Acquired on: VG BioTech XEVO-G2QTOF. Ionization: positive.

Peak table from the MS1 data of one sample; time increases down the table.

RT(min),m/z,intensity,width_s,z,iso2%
3.21,127.073,2.2e2,4,-,-
3.21,366.168,1.7e2,2,-,-
3.21,422.143,1.6e2,5,-,-
3.21,707.176,1.4e2,2,-,-
3.21,148.059,1.3e2,9,-,-
3.22,484.196,1.2e2,5,-,-
3.22,1058.419,1.1e2,2,-,-
3.22,128.952,3.5e2,3,-,-
3.22,440.149,2.1e2,2,-,-
3.22,325.071,2.0e2,1,-,-
3.22,89.507,1.4e2,1,-,-
3.22,179.030,1.3e2,2,-,-
3.23,387.198,1.5e2,6,-,-
3.24,354.092,2.2e2,3,-,-
3.24,225.152,2.1e2,2,-,-
3.24,202.954,1.4e2,8,-,-
3.24,186.956,2.6e2,12,-,-
3.25,213.076,1.3e2,2,-,-
3.25,517.123,1.3e2,5,-,-
3.26,200.128,3.1e2,3,-,-
3.26,128.950,3.0e2,5,-,-
3.26,356.098,2.7e2,3,-,-
3.26,448.213,2.6e2,3,-,-
3.26,169.086,1.2e2,6,-,-
3.26,270.006,1.4e2,3,-,-
3.26,158.003,1.2e2,5,-,-
3.26,456.070,1.2e2,3,-,-
3.27,113.962,1.4e2,2,-,-
3.27,125.096,1.3e2,3,-,-
3.27,479.151,2.4e2,2,-,-
3.27,127.076,2.2e2,5,-,-
3.28,207.101,1.5e2,2,-,-
3.28,339.111,1.2e2,3,-,-
3.29,295.115,1.8e2,3,-,-
3.30,461.138,2.8e2,2,-,-
3.30,710.201,2.0e2,7,-,-
3.30,199.987,1.2e2,6,-,-
3.30,202.951,2.0e2,4,-,-
3.30,110.018,2.0e2,3,-,-
3.30,406.163,1.9e2,3,-,-
3.30,171.993,1.8e2,5,-,-
3.30,746.177,1.3e2,2,-,-
3.31,148.063,1.8e2,1,-,-
3.31,112.019,1.7e2,6,-,-
3.31,130.049,1.2e2,12,-,-
3.32,469.147,2.9e2,4,-,-
3.32,169.977,2.6e2,10,-,-
3.32,595.153,1.9e2,5,-,-
3.35,469.639,1.1e2,3,-,-
3.36,308.090,1.9e2,8,-,-
3.37,288.019,2.5e2,5,-,-
3.37,709.184,2.2e2,10,-,-
3.37,515.106,1.9e2,6,-,-
3.37,552.132,1.9e2,3,-,-
3.37,747.154,1.5e2,10,-,-
3.38,707.186,2.8e2,9,-,-
3.38,647.196,2.6e2,4,-,-
3.38,217.538,2.6e2,7,-,-
3.38,370.091,1.6e2,5,-,-
3.38,646.707,1.1e2,5,-,-
3.40,763.123,3.8e2,4,-,-
3.40,408.017,3.0e2,5,-,-
3.40,372.123,2.8e2,5,-,-
3.40,337.097,2.7e2,4,-,-
3.40,761.118,2.7e2,5,-,-
3.40,762.129,2.6e2,4,-,-
3.40,145.025,2.3e2,6,-,-
3.40,270.007,2.3e2,5,-,-
3.40,708.192,2.2e2,7,-,-
3.40,173.133,1.7e2,3,-,-
3.40,151.111,1.3e2,9,-,-
3.41,129.055,2.5e2,7,-,-
3.41,111.041,2.4e2,7,-,-
3.41,238.053,1.9e2,3,-,-
3.41,171.100,1.7e2,8,-,-
3.41,515.125,1.6e2,10,-,-
3.41,377.092,1.5e2,7,-,-
3.44,207.065,2.8e2,6,-,-
3.44,111.019,2.8e2,18,-,-
3.44,167.103,1.5e2,12,-,-
3.44,721.199,1.1e2,7,-,-
3.45,147.116,2.0e2,5,-,-
3.45,323.127,1.5e2,7,-,-
3.45,158.001,1.2e2,9,-,-
3.49,163.109,3.8e2,5,-,-
3.49,595.157,3.0e2,6,-,-
3.49,611.153,2.3e2,5,-,-
3.49,182.987,1.1e2,6,-,-
3.50,165.054,2.2e2,8,-,-
3.50,171.994,1.3e2,5,-,-
3.51,215.076,3.0e2,3,-,-
3.51,571.687,1.2e2,8,-,-
3.52,596.181,1.2e2,4,-,-
3.53,534.193,2.6e2,3,-,-
3.53,202.948,1.6e2,6,-,-
3.54,571.177,2.7e2,10,-,-
3.54,207.133,2.4e2,2,-,-
3.54,451.120,1.7e2,6,-,-
3.54,153.123,1.2e2,3,-,-
3.55,179.039,1.5e2,5,-,-
